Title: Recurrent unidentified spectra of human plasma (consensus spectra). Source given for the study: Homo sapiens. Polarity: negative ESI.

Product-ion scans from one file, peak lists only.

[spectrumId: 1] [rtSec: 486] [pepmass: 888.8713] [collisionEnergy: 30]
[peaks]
    mz:96.0102 int:6
    mz:113.0367 int:4
    mz:131.0473 int:13
    mz:154.0632 int:13
    mz:180.1041 int:6
    mz:193.0738 int:4
    mz:210.0781 int:3
    mz:211.0841 int:3
    mz:228.0637 int:12
    mz:348.1440 int:3
    mz:384.1434 int:4
    mz:428.1330 int:100
    mz:429.1360 int:17
    mz:446.1438 int:3
    mz:747.3201 int:8
    mz:747.8203 int:5
    mz:756.3254 int:3
    mz:756.8282 int:3

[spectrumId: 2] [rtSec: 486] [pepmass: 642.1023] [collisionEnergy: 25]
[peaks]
    mz:178.0500 int:8
    mz:262.0025 int:13
    mz:391.9608 int:4
    mz:395.0552 int:100
    mz:396.0585 int:12
    mz:413.0659 int:2
    mz:417.0371 int:5
    mz:441.0607 int:70
    mz:442.0637 int:10
    mz:574.1136 int:35
    mz:575.1168 int:8

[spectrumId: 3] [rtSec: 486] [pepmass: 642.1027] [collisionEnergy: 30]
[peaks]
    mz:178.0500 int:8
    mz:262.0026 int:16
    mz:351.0661 int:3
    mz:391.9602 int:4
    mz:395.0553 int:100
    mz:396.0587 int:12
    mz:417.0376 int:2
    mz:441.0609 int:15
    mz:574.1139 int:6

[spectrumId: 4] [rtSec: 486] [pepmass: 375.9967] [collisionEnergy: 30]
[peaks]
    mz:146.9610 int:4
    mz:174.9560 int:7
    mz:178.0508 int:10
    mz:234.0084 int:2
    mz:236.0240 int:2
    mz:262.0032 int:100
    mz:263.0068 int:8
    mz:308.0086 int:6

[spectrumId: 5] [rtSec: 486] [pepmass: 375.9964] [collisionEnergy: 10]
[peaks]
    mz:174.9555 int:5
    mz:262.0029 int:2
    mz:308.0083 int:100
    mz:309.0117 int:9
    mz:329.9902 int:8
    mz:375.9961 int:14

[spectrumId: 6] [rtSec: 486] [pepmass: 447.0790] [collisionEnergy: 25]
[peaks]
    mz:174.9559 int:3
    mz:178.0509 int:100
    mz:179.0542 int:7
    mz:223.9569 int:4
    mz:246.0383 int:6
    mz:267.9467 int:12
    mz:268.0206 int:7
    mz:379.0909 int:28
    mz:380.0942 int:5

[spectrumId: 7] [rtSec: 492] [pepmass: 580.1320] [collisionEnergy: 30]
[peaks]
    mz:134.0613 int:3
    mz:178.0511 int:100
    mz:179.0546 int:6
    mz:308.0088 int:3
    mz:379.0912 int:19
    mz:380.0942 int:3

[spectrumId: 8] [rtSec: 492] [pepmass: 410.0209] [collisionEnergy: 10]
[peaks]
    mz:171.9456 int:1
    mz:229.8733 int:1
    mz:231.9670 int:1
    mz:249.9801 int:1
    mz:288.9870 int:1
    mz:297.9794 int:1
    mz:320.9934 int:1
    mz:322.9725 int:1
    mz:342.0060 int:3
    mz:362.9266 int:1
    mz:363.9281 int:4
    mz:364.9237 int:3
    mz:366.0302 int:15
    mz:367.0340 int:3
    mz:391.9605 int:1
    mz:410.0199 int:100

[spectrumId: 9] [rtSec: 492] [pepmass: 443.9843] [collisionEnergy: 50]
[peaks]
    mz:116.9286 int:4
    mz:118.9664 int:3
    mz:134.0615 int:14
    mz:146.9616 int:26
    mz:160.0405 int:2
    mz:172.9766 int:4
    mz:174.9563 int:9
    mz:178.0513 int:24
    mz:178.9941 int:2
    mz:215.0239 int:6
    mz:234.0087 int:57
    mz:235.0121 int:6
    mz:236.0243 int:26
    mz:262.0036 int:100
    mz:263.0074 int:9

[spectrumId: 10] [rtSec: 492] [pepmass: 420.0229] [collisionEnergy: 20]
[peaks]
    mz:178.0507 int:2
    mz:218.9824 int:18
    mz:240.0256 int:3
    mz:242.0215 int:3
    mz:262.0034 int:15
    mz:288.9101 int:3
    mz:306.0294 int:24
    mz:307.0330 int:3
    mz:308.0087 int:15
    mz:326.9504 int:7
    mz:327.9525 int:4
    mz:352.0348 int:100
    mz:353.0381 int:12
    mz:374.0165 int:2
    mz:401.0732 int:3

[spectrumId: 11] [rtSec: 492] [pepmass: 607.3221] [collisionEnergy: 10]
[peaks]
    mz:607.3212 int:100

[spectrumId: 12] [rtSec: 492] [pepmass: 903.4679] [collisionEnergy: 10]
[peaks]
    mz:903.4679 int:100

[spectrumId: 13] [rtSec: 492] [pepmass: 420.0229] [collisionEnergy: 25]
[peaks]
    mz:172.9769 int:5
    mz:178.0510 int:8
    mz:195.9129 int:4
    mz:218.8680 int:5
    mz:218.9824 int:33
    mz:240.0259 int:6
    mz:242.0216 int:10
    mz:262.0033 int:63
    mz:263.0068 int:5
    mz:288.9099 int:5
    mz:306.0294 int:100
    mz:307.0324 int:8
    mz:308.0086 int:15
    mz:326.9500 int:8
    mz:327.9520 int:4
    mz:352.0347 int:99
    mz:353.0383 int:11
    mz:401.0735 int:6

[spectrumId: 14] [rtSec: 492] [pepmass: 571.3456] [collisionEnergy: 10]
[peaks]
    mz:434.8708 int:1
    mz:502.8584 int:1
    mz:571.3447 int:100

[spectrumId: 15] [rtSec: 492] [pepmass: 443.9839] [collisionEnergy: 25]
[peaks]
    mz:174.9563 int:26
    mz:178.0512 int:6
    mz:178.9942 int:2
    mz:243.0184 int:3
    mz:262.0035 int:66
    mz:263.0071 int:9
    mz:267.9467 int:3
    mz:308.0089 int:100
    mz:309.0125 int:9
    mz:329.9907 int:11
    mz:376.0709 int:3
    mz:381.0673 int:2
    mz:397.0610 int:6
    mz:398.0558 int:3
    mz:399.0487 int:4
    mz:399.8871 int:4

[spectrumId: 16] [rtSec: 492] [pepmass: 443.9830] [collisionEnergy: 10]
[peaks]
    mz:174.9553 int:11
    mz:242.9427 int:5
    mz:308.0078 int:56
    mz:309.0106 int:5
    mz:329.9898 int:4
    mz:375.9950 int:100
    mz:376.9375 int:2
    mz:376.9983 int:10
    mz:397.9037 int:2
    mz:397.9768 int:14
    mz:443.9809 int:6

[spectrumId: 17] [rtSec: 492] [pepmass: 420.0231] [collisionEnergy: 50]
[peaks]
    mz:89.0248 int:13
    mz:134.0613 int:16
    mz:151.9236 int:6
    mz:157.9772 int:4
    mz:167.9183 int:7
    mz:170.9613 int:10
    mz:172.9770 int:18
    mz:175.9109 int:7
    mz:178.0510 int:15
    mz:190.9874 int:9
    mz:218.8675 int:4
    mz:234.0085 int:100
    mz:235.0119 int:7
    mz:236.0242 int:12
    mz:260.0240 int:5
    mz:262.0033 int:26
    mz:304.0140 int:6
    mz:306.0295 int:12

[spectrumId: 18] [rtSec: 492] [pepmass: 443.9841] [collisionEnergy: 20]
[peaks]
    mz:174.9563 int:17
    mz:178.0508 int:2
    mz:262.0033 int:18
    mz:263.0076 int:4
    mz:308.0088 int:100
    mz:309.0121 int:8
    mz:329.9905 int:15
    mz:375.9965 int:6
    mz:376.0710 int:4
    mz:397.0614 int:5
    mz:398.0543 int:3
    mz:399.0492 int:4
    mz:399.8880 int:3

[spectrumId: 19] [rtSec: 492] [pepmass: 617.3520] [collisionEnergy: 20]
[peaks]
    mz:571.3455 int:100
    mz:572.3489 int:23

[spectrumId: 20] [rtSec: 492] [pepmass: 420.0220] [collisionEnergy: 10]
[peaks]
    mz:218.9814 int:9
    mz:308.0076 int:12
    mz:326.9491 int:6
    mz:327.9509 int:2
    mz:352.0338 int:100
    mz:352.8523 int:4
    mz:353.0373 int:11
    mz:372.9545 int:4
    mz:374.0158 int:6
    mz:420.0208 int:25

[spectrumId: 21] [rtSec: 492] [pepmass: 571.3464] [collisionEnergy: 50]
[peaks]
    mz:81.0353 int:8
    mz:83.0510 int:100
    mz:85.0414 int:17
    mz:86.0255 int:45
    mz:126.0566 int:9
    mz:143.1196 int:11
    mz:168.1149 int:17
    mz:169.0988 int:42
    mz:170.0827 int:12
    mz:186.1252 int:12
    mz:187.1094 int:29
    mz:210.1253 int:20
    mz:212.1409 int:20
    mz:229.1674 int:40
    mz:230.1515 int:97
    mz:339.2040 int:13
    mz:340.1882 int:14
    mz:400.2568 int:16

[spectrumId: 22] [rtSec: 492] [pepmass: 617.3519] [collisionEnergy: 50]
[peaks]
    mz:83.0510 int:78
    mz:85.0414 int:14
    mz:86.0255 int:44
    mz:126.0567 int:9
    mz:143.1196 int:7
    mz:168.1148 int:13
    mz:169.0989 int:39
    mz:170.0829 int:15
    mz:186.1254 int:10
    mz:187.1095 int:32
    mz:210.1254 int:17
    mz:212.1411 int:17
    mz:229.1676 int:38
    mz:230.1516 int:100
    mz:231.1553 int:7
    mz:339.2042 int:18
    mz:340.1881 int:25
    mz:400.2568 int:31

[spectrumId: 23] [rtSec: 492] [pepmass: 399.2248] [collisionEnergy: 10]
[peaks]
    mz:93.9458 int:1
    mz:137.8816 int:1
    mz:148.9180 int:1
    mz:159.0003 int:1
    mz:194.9231 int:1
    mz:308.8250 int:1
    mz:326.8139 int:3
    mz:330.8390 int:4
    mz:330.8997 int:3
    mz:399.2240 int:100

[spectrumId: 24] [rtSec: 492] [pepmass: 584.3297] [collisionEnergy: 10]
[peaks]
    mz:584.3288 int:100

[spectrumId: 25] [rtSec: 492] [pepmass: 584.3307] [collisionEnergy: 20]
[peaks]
    mz:422.8191 int:1
    mz:584.3297 int:100

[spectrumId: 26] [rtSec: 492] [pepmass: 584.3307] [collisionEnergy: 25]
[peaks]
    mz:297.1458 int:1
    mz:422.8170 int:1
    mz:566.3184 int:2
    mz:584.3297 int:100

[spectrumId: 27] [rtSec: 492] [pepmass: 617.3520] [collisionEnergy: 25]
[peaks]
    mz:340.1880 int:4
    mz:400.2568 int:4
    mz:510.2930 int:3
    mz:571.3455 int:100
    mz:572.3488 int:22

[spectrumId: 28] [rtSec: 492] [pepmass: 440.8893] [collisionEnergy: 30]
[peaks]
    mz:101.9401 int:2
    mz:145.9301 int:5
    mz:146.9603 int:4
    mz:174.9555 int:100
    mz:175.9586 int:3
    mz:231.9670 int:2
    mz:237.9231 int:7
    mz:255.9339 int:3
    mz:262.8929 int:3
    mz:276.9190 int:3
    mz:282.8754 int:2
    mz:304.9135 int:36
    mz:305.9169 int:2
    mz:310.8704 int:5

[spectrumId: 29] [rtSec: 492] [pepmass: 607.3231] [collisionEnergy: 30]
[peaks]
    mz:256.1308 int:4
    mz:339.2039 int:2
    mz:340.1882 int:12
    mz:400.2569 int:13
    mz:426.2355 int:2
    mz:510.2930 int:7
    mz:553.3342 int:2
    mz:571.3457 int:100
    mz:572.3489 int:23
    mz:607.3223 int:27

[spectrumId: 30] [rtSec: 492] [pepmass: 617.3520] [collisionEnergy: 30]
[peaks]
    mz:170.0828 int:2
    mz:230.1515 int:3
    mz:256.1309 int:7
    mz:339.2043 int:4
    mz:340.1883 int:20
    mz:341.1919 int:3
    mz:357.2150 int:3
    mz:383.2302 int:3
    mz:400.2568 int:21
    mz:401.2602 int:3
    mz:426.2362 int:3
    mz:510.2935 int:9
    mz:553.3351 int:3
    mz:571.3457 int:100
    mz:572.3490 int:23

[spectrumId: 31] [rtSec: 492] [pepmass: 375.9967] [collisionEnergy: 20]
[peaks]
    mz:174.9559 int:14
    mz:178.0506 int:3
    mz:262.0032 int:84
    mz:263.0066 int:7
    mz:308.0086 int:100
    mz:309.0119 int:9
    mz:329.9905 int:3

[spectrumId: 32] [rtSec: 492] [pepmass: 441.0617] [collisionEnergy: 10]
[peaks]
    mz:260.9728 int:2
    mz:261.9745 int:1
    mz:262.0024 int:1
    mz:304.9133 int:2
    mz:395.0554 int:5
    mz:441.0608 int:100

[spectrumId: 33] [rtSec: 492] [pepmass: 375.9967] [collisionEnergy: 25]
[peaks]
    mz:146.9609 int:2
    mz:174.9559 int:10
    mz:178.0508 int:5
    mz:262.0032 int:100
    mz:263.0067 int:8
    mz:308.0086 int:27
    mz:309.0118 int:2

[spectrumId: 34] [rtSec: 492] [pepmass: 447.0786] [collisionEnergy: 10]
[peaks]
    mz:178.0503 int:3
    mz:246.0378 int:11
    mz:267.9463 int:14
    mz:379.0904 int:100
    mz:380.0937 int:16
    mz:447.0782 int:12

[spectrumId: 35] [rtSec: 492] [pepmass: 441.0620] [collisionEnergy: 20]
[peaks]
    mz:178.0508 int:6
    mz:260.9732 int:3
    mz:262.0032 int:30
    mz:263.0065 int:2
    mz:304.9136 int:3
    mz:395.0557 int:100
    mz:396.0590 int:16
    mz:441.0611 int:39

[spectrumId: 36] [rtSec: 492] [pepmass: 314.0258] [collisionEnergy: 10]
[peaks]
    mz:112.9852 int:5
    mz:178.0505 int:18
    mz:200.0323 int:6
    mz:220.0386 int:24
    mz:246.0379 int:100
    mz:247.0415 int:8
    mz:267.9465 int:20
    mz:268.0202 int:6
    mz:314.0255 int:35

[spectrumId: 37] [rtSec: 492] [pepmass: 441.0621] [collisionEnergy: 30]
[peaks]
    mz:134.0610 int:3
    mz:174.9559 int:4
    mz:178.0509 int:20
    mz:234.0084 int:18
    mz:236.0239 int:5
    mz:243.0087 int:5
    mz:262.0033 int:59
    mz:263.0066 int:5
    mz:317.0089 int:5
    mz:324.0552 int:3
    mz:351.0661 int:29
    mz:352.0694 int:4
    mz:377.0453 int:3
    mz:395.0558 int:100
    mz:396.0590 int:16

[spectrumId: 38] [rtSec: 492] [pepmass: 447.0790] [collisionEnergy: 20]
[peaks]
    mz:174.9559 int:3
    mz:178.0508 int:68
    mz:179.0542 int:4
    mz:242.9434 int:2
    mz:246.0382 int:16
    mz:267.9467 int:21
    mz:268.0206 int:11
    mz:268.9508 int:3
    mz:379.0908 int:100
    mz:380.0942 int:16
    mz:401.0737 int:4
    mz:447.0788 int:3

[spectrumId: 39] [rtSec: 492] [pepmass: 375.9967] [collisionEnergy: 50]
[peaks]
    mz:116.9283 int:5
    mz:118.9661 int:6
    mz:134.0610 int:20
    mz:146.9611 int:21
    mz:160.0401 int:4
    mz:178.0508 int:16
    mz:206.0134 int:3
    mz:234.0083 int:100
    mz:235.0117 int:7
    mz:236.0240 int:27
    mz:262.0033 int:38
    mz:263.0067 int:2

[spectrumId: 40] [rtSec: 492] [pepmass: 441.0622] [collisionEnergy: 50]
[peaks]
    mz:134.0612 int:19
    mz:160.0404 int:5
    mz:178.0510 int:15
    mz:206.0136 int:5
    mz:208.0292 int:5
    mz:215.0139 int:4
    mz:217.0295 int:7
    mz:227.0138 int:4
    mz:234.0085 int:100
    mz:235.0120 int:8
    mz:236.0241 int:16
    mz:243.0088 int:20
    mz:259.0037 int:5
    mz:262.0034 int:11
    mz:291.0299 int:3
    mz:323.0713 int:4
    mz:325.0869 int:4
    mz:351.0662 int:7

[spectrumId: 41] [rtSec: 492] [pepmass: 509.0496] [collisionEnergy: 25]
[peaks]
    mz:174.9562 int:2
    mz:178.0509 int:8
    mz:262.0034 int:73
    mz:263.0066 int:5
    mz:304.9137 int:12
    mz:308.0088 int:52
    mz:309.0122 int:5
    mz:395.0558 int:100
    mz:396.0592 int:16
    mz:417.0378 int:6
    mz:441.0613 int:98
    mz:442.0645 int:16

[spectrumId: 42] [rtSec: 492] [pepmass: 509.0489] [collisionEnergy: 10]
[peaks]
    mz:308.0081 int:23
    mz:441.0606 int:100
    mz:442.0639 int:17
    mz:463.0426 int:11
    mz:509.0478 int:50

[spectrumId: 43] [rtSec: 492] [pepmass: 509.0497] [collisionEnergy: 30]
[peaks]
    mz:174.9561 int:5
    mz:178.0510 int:11
    mz:262.0034 int:88
    mz:263.0068 int:7
    mz:304.9140 int:6
    mz:308.0088 int:17
    mz:351.0660 int:3
    mz:395.0559 int:100
    mz:396.0592 int:17
    mz:417.0379 int:3
    mz:441.0614 int:22
    mz:442.0646 int:3

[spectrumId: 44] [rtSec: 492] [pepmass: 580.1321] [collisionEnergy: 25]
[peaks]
    mz:174.9562 int:3
    mz:178.0511 int:100
    mz:179.0544 int:6
    mz:308.0088 int:5
    mz:379.0911 int:87
    mz:380.0945 int:11
    mz:401.0735 int:4

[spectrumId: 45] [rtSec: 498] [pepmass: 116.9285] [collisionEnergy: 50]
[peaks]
    mz:99.9257 int:100
    mz:116.9284 int:5

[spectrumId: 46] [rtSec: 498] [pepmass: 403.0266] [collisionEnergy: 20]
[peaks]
    mz:112.9850 int:2
    mz:135.0060 int:9
    mz:197.0063 int:7
    mz:199.0584 int:11
    mz:208.9532 int:3
    mz:264.9942 int:5
    mz:274.0142 int:5
    mz:291.0483 int:8
    mz:335.0381 int:100
    mz:336.0415 int:12

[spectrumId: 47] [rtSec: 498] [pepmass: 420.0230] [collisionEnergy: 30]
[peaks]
    mz:89.0247 int:3
    mz:151.9231 int:3
    mz:172.9770 int:6
    mz:178.0511 int:12
    mz:190.9876 int:7
    mz:195.9131 int:4
    mz:218.8678 int:7
    mz:218.9824 int:20
    mz:240.0258 int:4
    mz:242.0214 int:6
    mz:262.0034 int:71
    mz:263.0065 int:6
    mz:288.9101 int:6
    mz:306.0294 int:100
    mz:307.0328 int:10
    mz:308.0083 int:4
    mz:326.9495 int:4
    mz:352.0349 int:27

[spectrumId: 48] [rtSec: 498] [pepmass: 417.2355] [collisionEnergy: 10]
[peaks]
    mz:348.9399 int:7
    mz:349.0817 int:1
    mz:370.9216 int:2
    mz:417.2349 int:100

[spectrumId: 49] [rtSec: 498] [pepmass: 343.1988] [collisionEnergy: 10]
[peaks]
    mz:207.9307 int:1
    mz:275.9936 int:1
    mz:315.2532 int:1
    mz:343.1981 int:100

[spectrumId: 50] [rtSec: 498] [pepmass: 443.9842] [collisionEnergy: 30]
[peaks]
    mz:146.9611 int:4
    mz:174.9563 int:21
    mz:178.0512 int:8
    mz:243.0186 int:2
    mz:262.0035 int:100
    mz:263.0072 int:11
    mz:267.9463 int:3
    mz:308.0088 int:48
    mz:309.0124 int:5
    mz:329.9905 int:3
    mz:376.0704 int:3
    mz:397.0596 int:4
    mz:399.0489 int:3

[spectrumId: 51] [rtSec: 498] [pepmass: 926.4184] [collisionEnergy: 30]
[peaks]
    mz:92.9282 int:5
    mz:102.9571 int:8
    mz:112.9861 int:14
    mz:127.0513 int:5
    mz:128.0358 int:63
    mz:167.0462 int:7
    mz:185.0571 int:29
    mz:215.0677 int:23
    mz:239.0674 int:5
    mz:256.1307 int:9
    mz:313.1520 int:100
    mz:314.1555 int:10
    mz:323.1727 int:6
    mz:362.1209 int:15
    mz:384.1895 int:9
    mz:402.1993 int:5
    mz:441.2117 int:6
    mz:882.8953 int:5

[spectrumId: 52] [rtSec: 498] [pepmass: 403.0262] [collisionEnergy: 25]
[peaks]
    mz:112.9845 int:3
    mz:131.0704 int:4
    mz:135.0056 int:41
    mz:139.0006 int:4
    mz:153.0161 int:7
    mz:197.0060 int:19
    mz:199.0580 int:13
    mz:203.0318 int:5
    mz:208.9532 int:4
    mz:230.0239 int:3
    mz:248.8995 int:3
    mz:264.9941 int:10
    mz:274.0141 int:6
    mz:291.0480 int:23
    mz:292.0513 int:3
    mz:334.9737 int:4
    mz:335.0380 int:100
    mz:336.0414 int:12

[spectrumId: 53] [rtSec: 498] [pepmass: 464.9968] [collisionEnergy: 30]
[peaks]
    mz:111.0076 int:5
    mz:174.9554 int:9
    mz:192.9814 int:27
    mz:196.9762 int:18
    mz:220.9762 int:6
    mz:246.9919 int:14
    mz:248.9711 int:11
    mz:256.9744 int:8
    mz:258.9765 int:9
    mz:261.0285 int:14
    mz:287.9025 int:4
    mz:289.0026 int:19
    mz:310.9844 int:34
    mz:311.9877 int:4
    mz:351.0029 int:100
    mz:352.0061 int:12
    mz:397.0084 int:36
    mz:398.0113 int:6

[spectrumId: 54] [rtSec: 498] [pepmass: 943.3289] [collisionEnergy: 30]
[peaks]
    mz:128.0350 int:98
    mz:183.0404 int:10
    mz:185.0564 int:100
    mz:226.0353 int:5
    mz:239.0670 int:10
    mz:265.1307 int:5
    mz:283.1408 int:50
    mz:296.0885 int:49
    mz:314.0992 int:36
    mz:394.0884 int:16
    mz:397.1836 int:63
    mz:411.1155 int:7
    mz:412.0992 int:77
    mz:413.1040 int:5
    mz:429.1263 int:14
    mz:430.1098 int:7
    mz:494.2012 int:9
    mz:512.2113 int:10

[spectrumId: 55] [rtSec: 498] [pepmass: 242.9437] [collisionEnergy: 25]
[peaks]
    mz:88.9878 int:3
    mz:118.9659 int:2
    mz:146.9612 int:100
    mz:147.9643 int:2
    mz:155.9152 int:2
    mz:173.9260 int:6
    mz:174.9561 int:77
    mz:175.9591 int:3

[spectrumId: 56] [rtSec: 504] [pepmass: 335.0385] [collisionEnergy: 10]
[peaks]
    mz:135.0058 int:6
    mz:153.0163 int:1
    mz:188.9486 int:1
    mz:197.0062 int:5
    mz:198.9355 int:1
    mz:199.0583 int:3
    mz:203.0320 int:1
    mz:208.9528 int:1
    mz:289.8849 int:1
    mz:290.8888 int:1
    mz:291.0480 int:7
    mz:292.0511 int:1
    mz:307.8954 int:1
    mz:335.0378 int:100

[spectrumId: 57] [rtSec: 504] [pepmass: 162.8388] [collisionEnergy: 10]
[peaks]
    mz:118.9922 int:2
    mz:119.9070 int:2
    mz:125.8726 int:1
    mz:162.8387 int:100

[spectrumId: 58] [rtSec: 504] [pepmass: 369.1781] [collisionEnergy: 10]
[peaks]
    mz:145.0612 int:1
    mz:164.9266 int:1
    mz:223.1084 int:1
    mz:232.9145 int:2
    mz:233.9464 int:1
    mz:300.9018 int:1
    mz:351.1668 int:1
    mz:369.1774 int:100

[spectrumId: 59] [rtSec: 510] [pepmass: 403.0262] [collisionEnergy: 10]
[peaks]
    mz:199.0581 int:6
    mz:267.0456 int:4
    mz:334.8980 int:3
    mz:335.0377 int:100
    mz:336.0412 int:11
    mz:403.0254 int:51

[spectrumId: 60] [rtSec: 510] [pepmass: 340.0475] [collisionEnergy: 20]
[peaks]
    mz:78.9587 int:5
    mz:89.0242 int:14
    mz:132.0450 int:5
    mz:143.0170 int:12
    mz:144.9935 int:3
    mz:166.0329 int:100
    mz:167.0361 int:6
    mz:184.0435 int:58
    mz:185.0469 int:3
    mz:206.0255 int:2
    mz:225.1603 int:3
    mz:228.0332 int:8
    mz:250.0152 int:7
    mz:278.0465 int:10
    mz:296.0571 int:5
    mz:340.0468 int:7

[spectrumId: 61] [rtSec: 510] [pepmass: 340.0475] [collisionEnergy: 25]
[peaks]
    mz:78.9586 int:6
    mz:89.0241 int:15
    mz:132.0451 int:9
    mz:143.0168 int:18
    mz:152.9951 int:4
    mz:166.0328 int:100
    mz:167.0360 int:5
    mz:184.0434 int:41
    mz:206.0255 int:2
    mz:225.1603 int:5
    mz:228.0332 int:2
    mz:250.0152 int:5
    mz:278.0464 int:5

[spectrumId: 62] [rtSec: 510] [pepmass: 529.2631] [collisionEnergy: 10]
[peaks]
    mz:511.2516 int:19
    mz:512.2543 int:3
    mz:529.2619 int:100

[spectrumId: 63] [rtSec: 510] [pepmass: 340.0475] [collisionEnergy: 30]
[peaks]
    mz:78.9586 int:4
    mz:89.0241 int:15
    mz:132.0452 int:15
    mz:143.0169 int:23
    mz:152.9955 int:5
    mz:166.0328 int:100
    mz:167.0362 int:5
    mz:184.0434 int:28
    mz:225.1607 int:6
    mz:250.0159 int:3

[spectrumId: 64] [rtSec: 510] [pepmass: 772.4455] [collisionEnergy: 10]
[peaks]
    mz:772.4442 int:100

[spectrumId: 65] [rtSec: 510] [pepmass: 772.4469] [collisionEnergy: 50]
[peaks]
    mz:81.0356 int:10
    mz:83.0513 int:74
    mz:126.0570 int:5
    mz:143.1200 int:18
    mz:151.0887 int:6
    mz:168.1151 int:5
    mz:169.0992 int:18
    mz:170.0833 int:7
    mz:187.1097 int:100
    mz:188.1133 int:5
    mz:213.0890 int:14
    mz:286.1778 int:8
    mz:297.1464 int:33
    mz:400.2570 int:6
    mz:456.2831 int:14
    mz:474.2937 int:34
    mz:475.2969 int:5
    mz:644.3977 int:4

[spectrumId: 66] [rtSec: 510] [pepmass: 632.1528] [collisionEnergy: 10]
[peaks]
    mz:568.1352 int:9
    mz:569.1418 int:5
    mz:586.1467 int:100
    mz:587.1483 int:22
    mz:632.1517 int:42

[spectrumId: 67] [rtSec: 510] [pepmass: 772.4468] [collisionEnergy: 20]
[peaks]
    mz:772.4454 int:100

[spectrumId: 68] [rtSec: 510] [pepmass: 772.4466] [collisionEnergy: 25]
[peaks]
    mz:112.9862 int:1
    mz:474.2932 int:5
    mz:584.3288 int:1
    mz:772.4454 int:100

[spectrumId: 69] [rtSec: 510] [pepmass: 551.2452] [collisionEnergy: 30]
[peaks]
    mz:186.1245 int:4
    mz:227.1031 int:5
    mz:231.0752 int:3
    mz:249.0854 int:100
    mz:250.0888 int:8
    mz:252.1463 int:3
    mz:281.1139 int:5
    mz:301.1506 int:3
    mz:323.1339 int:12
    mz:329.0748 int:4
    mz:346.1017 int:20
    mz:364.1119 int:22
    mz:365.1154 int:3
    mz:420.1495 int:12
    mz:551.2433 int:15

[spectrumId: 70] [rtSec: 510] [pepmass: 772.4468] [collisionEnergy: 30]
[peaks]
    mz:145.0511 int:2
    mz:187.1093 int:2
    mz:297.1459 int:5
    mz:456.2834 int:1
    mz:474.2935 int:27
    mz:475.2962 int:3
    mz:584.3314 int:6
    mz:644.3972 int:5
    mz:754.4347 int:3
    mz:772.4453 int:100

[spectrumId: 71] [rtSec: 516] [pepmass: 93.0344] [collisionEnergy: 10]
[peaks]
    mz:90.9040 int:1
    mz:93.0343 int:100

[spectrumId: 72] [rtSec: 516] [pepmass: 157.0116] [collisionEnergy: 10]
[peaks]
    mz:89.0240 int:100
    mz:157.0114 int:9

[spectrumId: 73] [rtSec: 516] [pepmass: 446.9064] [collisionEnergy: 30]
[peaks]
    mz:89.0246 int:3
    mz:131.0714 int:4
    mz:146.9610 int:3
    mz:157.0118 int:2
    mz:174.9564 int:100
    mz:175.9590 int:3
    mz:199.0584 int:2
    mz:231.9672 int:2
    mz:242.9437 int:11
    mz:243.0853 int:7
    mz:310.8704 int:6

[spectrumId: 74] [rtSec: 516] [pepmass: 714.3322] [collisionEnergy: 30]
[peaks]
    mz:237.1238 int:3
    mz:237.1356 int:4
    mz:250.1307 int:2
    mz:252.1463 int:7
    mz:264.1464 int:6
    mz:276.1464 int:5
    mz:281.1140 int:100
    mz:282.1175 int:7
    mz:294.1568 int:30
    mz:299.1245 int:13
    mz:324.1676 int:4
    mz:534.2678 int:5
    mz:576.2781 int:24
    mz:577.2806 int:4
    mz:594.2882 int:8
